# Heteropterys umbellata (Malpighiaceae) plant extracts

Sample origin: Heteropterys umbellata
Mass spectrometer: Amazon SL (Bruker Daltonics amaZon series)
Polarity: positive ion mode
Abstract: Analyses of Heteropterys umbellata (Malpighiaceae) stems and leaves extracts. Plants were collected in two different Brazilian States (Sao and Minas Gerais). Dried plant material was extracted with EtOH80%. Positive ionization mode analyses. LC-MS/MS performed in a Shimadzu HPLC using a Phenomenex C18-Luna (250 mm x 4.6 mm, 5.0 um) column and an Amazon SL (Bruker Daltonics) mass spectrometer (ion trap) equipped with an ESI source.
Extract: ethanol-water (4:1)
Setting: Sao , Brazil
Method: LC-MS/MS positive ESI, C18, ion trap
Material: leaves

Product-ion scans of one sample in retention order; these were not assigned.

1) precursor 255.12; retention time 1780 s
       mass/charge  RelativeIntensity
             95.58               0.16
            123.07               0.52
            124.07               0.29
            138.07               1.00
            138.49               0.10
            181.19               0.56
            181.63               0.06
            182.19               0.43
            182.98               0.82
            183.39               0.06

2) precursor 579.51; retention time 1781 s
       mass/charge  RelativeIntensity
            195.07               0.46
            197.02               0.82
            208.95               1.00
            271.06               0.84
            283.03               0.66
            285.03               0.78
            297.10               0.46
            417.15               0.61
            505.18               0.96
            525.24               0.50

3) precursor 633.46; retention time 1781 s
       mass/charge  RelativeIntensity
            222.93               0.54
            227.94               0.61
            237.09               0.47
            238.94               0.46
            253.01               0.63
            277.07               0.54
            311.19               0.83
            313.17               1.00
            327.07               0.59
            339.00               0.61

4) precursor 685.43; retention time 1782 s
       mass/charge  RelativeIntensity
            198.95               0.31
            293.05               0.40
            295.05               0.47
            339.04               1.00
            365.16               0.38
            388.31               0.42
            492.07               0.34
            597.34               0.48
            610.26               0.50
            685.42               0.31

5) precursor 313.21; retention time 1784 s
       mass/charge  RelativeIntensity
            124.32               0.26
            237.95               1.00
            238.35               0.12
            267.75               0.03

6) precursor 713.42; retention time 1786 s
       mass/charge  RelativeIntensity
            255.07               0.70
            267.07               0.75
            293.18               0.81
            347.07               0.75
            357.20               0.67
            401.08               1.00
            403.16               0.90
            425.17               0.76
            620.34               0.95
            703.79               0.88

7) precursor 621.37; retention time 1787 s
       mass/charge  RelativeIntensity
            211.03               1.00
            251.02               0.71
            267.17               0.53
            268.99               0.58
            313.24               0.56
            341.21               0.66
            342.09               0.53
            357.13               0.85
            547.25               0.87
            585.33               0.69

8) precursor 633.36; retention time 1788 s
       mass/charge  RelativeIntensity
            210.91               0.63
            281.09               0.71
            295.18               0.70
            311.01               0.71
            351.25               0.54
            355.30               0.78
            369.20               0.66
            370.16               0.60
            427.35               0.54
            545.22               1.00

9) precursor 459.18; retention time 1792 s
       mass/charge  RelativeIntensity
            183.04               0.37
            197.06               0.44
            223.03               0.39
            237.04               0.44
            255.13               0.99
            268.93               0.43
            311.09               0.42
            329.21               0.41
            385.20               1.00
            423.22               0.48

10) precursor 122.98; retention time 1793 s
       mass/charge  RelativeIntensity
            122.29               0.15
            123.25               1.00

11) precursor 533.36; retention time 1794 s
       mass/charge  RelativeIntensity
            183.04               0.43
            197.07               0.45
            237.09               0.49
            255.05               0.99
            271.01               0.68
            295.10               0.46
            327.11               0.46
            329.01               0.45
            459.21               1.00
            515.13               0.63

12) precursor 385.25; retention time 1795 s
       mass/charge  RelativeIntensity
            139.06               0.10
            192.95               0.69
            197.09               1.00
            197.48               0.12
            268.07               0.49
            293.06               0.13
            310.95               0.33
            327.07               0.56
            327.47               0.07
            352.20               0.16
